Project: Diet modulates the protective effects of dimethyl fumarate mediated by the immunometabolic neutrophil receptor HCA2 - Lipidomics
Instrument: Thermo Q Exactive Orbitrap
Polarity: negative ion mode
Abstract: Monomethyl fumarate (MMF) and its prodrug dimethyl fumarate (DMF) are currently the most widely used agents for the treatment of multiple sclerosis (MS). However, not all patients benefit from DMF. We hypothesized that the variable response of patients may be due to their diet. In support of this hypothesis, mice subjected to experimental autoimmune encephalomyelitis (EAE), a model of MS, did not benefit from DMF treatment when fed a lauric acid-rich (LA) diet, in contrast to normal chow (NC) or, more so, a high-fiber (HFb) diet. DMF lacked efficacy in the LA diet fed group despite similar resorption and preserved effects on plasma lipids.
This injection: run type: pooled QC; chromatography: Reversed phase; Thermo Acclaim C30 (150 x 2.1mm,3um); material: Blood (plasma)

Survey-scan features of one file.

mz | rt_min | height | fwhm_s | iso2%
976.5920 | 12.45 | 1.1e5 | 18 | -
1752.8452 | 12.45 | 1.0e5 | 14 | 45
1549.3832 | 12.45 | 1.0e5 | 9 | -
1154.5800 | 12.45 | 9.8e4 | 20 | 28
932.9171 | 12.45 | 9.2e4 | 11 | -
1044.5790 | 12.45 | 7.4e4 | 20 | -
1562.8988 | 12.45 | 6.8e4 | 14 | -
764.5289 | 12.45 | 6.2e4 | 11 | -
1000.9055 | 12.45 | 6.0e4 | 11 | -
1514.8856 | 12.45 | 5.8e4 | 9 | -
1617.3686 | 12.45 | 5.3e4 | 9 | -
982.6946 | 12.45 | 5.1e4 | 16 | -
835.5262 | 12.45 | 4.8e4 | 11 | -
1034.9005 | 12.45 | 4.8e4 | 12 | -
1630.8834 | 12.45 | 4.7e4 | 12 | -
1320.5273 | 12.45 | 4.3e4 | 21 | -
870.5522 | 12.45 | 4.2e4 | 17 | -
1482.0929 | 12.45 | 4.2e4 | 10 | -
1820.8351 | 12.45 | 3.9e4 | 13 | -
1180.5541 | 12.45 | 3.8e4 | 22 | -
1582.8777 | 12.45 | 3.6e4 | 9 | -
1698.8756 | 12.45 | 3.4e4 | 12 | -
944.4810 | 12.45 | 3.3e4 | 9 | -
1533.8041 | 12.45 | 3.1e4 | 9 | -
370.2253 | 12.45 | 3.0e4 | 9 | -
1358.5433 | 12.45 | 2.8e4 | 18 | -
970.5551 | 12.45 | 2.8e4 | 17 | -
1248.5443 | 12.45 | 2.7e4 | 16 | -
876.4956 | 12.45 | 2.7e4 | 9 | -
784.5894 | 12.49 | 2.2e5 | 18 | 10
822.6056 | 12.49 | 1.1e5 | 15 | -
780.5951 | 12.49 | 8.7e4 | 18 | -
378.1545 | 12.49 | 7.3e4 | 41 | -
2361.4855 | 12.49 | 5.4e4 | 12 | -
896.4779 | 12.49 | 5.2e4 | 9 | -
1112.5665 | 12.49 | 5.1e4 | 23 | -
1534.8107 | 12.49 | 5.0e4 | 9 | -
1480.7394 | 12.49 | 4.0e4 | 12 | -
964.4683 | 12.49 | 3.1e4 | 9 | -
1291.5579 | 12.49 | 2.9e4 | 15 | -
896.6415 | 12.49 | 2.7e4 | 14 | -
950.6147 | 12.54 | 2.9e5 | 17 | 20
1018.6032 | 12.54 | 1.8e5 | 17 | 19
1464.8984 | 12.54 | 1.3e5 | 12 | 31
1070.5295 | 12.54 | 1.1e5 | 17 | -
1002.5414 | 12.54 | 8.9e4 | 17 | -
1138.5172 | 12.54 | 8.3e4 | 17 | -
1206.5037 | 12.54 | 7.5e4 | 17 | 31
780.5581 | 12.54 | 6.9e4 | 9 | -
1274.4887 | 12.54 | 6.5e4 | 19 | 30
2292.4935 | 12.54 | 5.8e4 | 12 | -
1342.4752 | 12.54 | 3.9e4 | 16 | -
498.7853 | 12.54 | 3.6e4 | 13 | -
1140.5219 | 12.54 | 3.5e4 | 19 | -
1332.5241 | 12.58 | 2.0e5 | 17 | 28
1086.5905 | 12.58 | 1.5e5 | 20 | 19
846.5812 | 12.58 | 1.2e5 | 16 | 51
1050.5420 | 12.58 | 1.0e5 | 13 | -
915.6072 | 12.58 | 9.4e4 | 11 | -
1077.5652 | 12.58 | 8.8e4 | 16 | -
1142.5778 | 12.58 | 8.6e4 | 15 | -
914.5684 | 12.58 | 8.0e4 | 16 | -
1074.5897 | 12.58 | 7.8e4 | 17 | -
1254.5022 | 12.58 | 7.6e4 | 13 | -
938.6141 | 12.58 | 7.6e4 | 17 | -
873.6022 | 12.58 | 7.6e4 | 14 | -
1009.5781 | 12.58 | 7.3e4 | 14 | -
1736.2079 | 12.58 | 6.8e4 | 11 | 59
1006.6020 | 12.58 | 6.7e4 | 17 | -
1804.1932 | 12.58 | 6.7e4 | 11 | 68
1668.2211 | 12.58 | 6.4e4 | 8 | -
702.5472 | 12.58 | 6.4e4 | 26 | -
1872.1774 | 12.58 | 6.4e4 | 11 | 65
1349.5100 | 12.58 | 4.9e4 | 11 | -
941.5907 | 12.58 | 4.7e4 | 16 | -
1347.5431 | 12.58 | 4.2e4 | 13 | -
1321.5286 | 12.58 | 4.2e4 | 18 | -
900.6370 | 12.58 | 3.8e4 | 19 | -
2077.1393 | 12.58 | 3.8e4 | 9 | -
1417.4977 | 12.58 | 3.6e4 | 12 | -
1456.5018 | 12.58 | 3.6e4 | 16 | -
1282.5278 | 12.58 | 3.5e4 | 11 | -
1725.2125 | 12.58 | 3.2e4 | 10 | -
1076.5460 | 12.58 | 3.0e4 | 19 | -
1256.5031 | 12.58 | 3.0e4 | 16 | -
1426.5272 | 12.58 | 2.7e4 | 14 | -
1264.5352 | 12.61 | 2.8e5 | 13 | 26
1400.5112 | 12.61 | 1.4e5 | 13 | 26
1210.5647 | 12.61 | 8.9e4 | 11 | -
982.5545 | 12.61 | 8.7e4 | 13 | -
1468.4990 | 12.61 | 8.3e4 | 13 | -
1118.5265 | 12.61 | 7.8e4 | 16 | -
1278.5530 | 12.61 | 6.7e4 | 13 | -
1186.5154 | 12.61 | 6.7e4 | 15 | -
1222.5667 | 12.61 | 6.6e4 | 20 | 34
1145.5522 | 12.61 | 6.4e4 | 16 | -
1213.5364 | 12.61 | 6.3e4 | 17 | -
1536.4840 | 12.61 | 6.1e4 | 16 | -
1322.4900 | 12.61 | 5.2e4 | 13 | -
1290.5553 | 12.61 | 5.1e4 | 20 | -
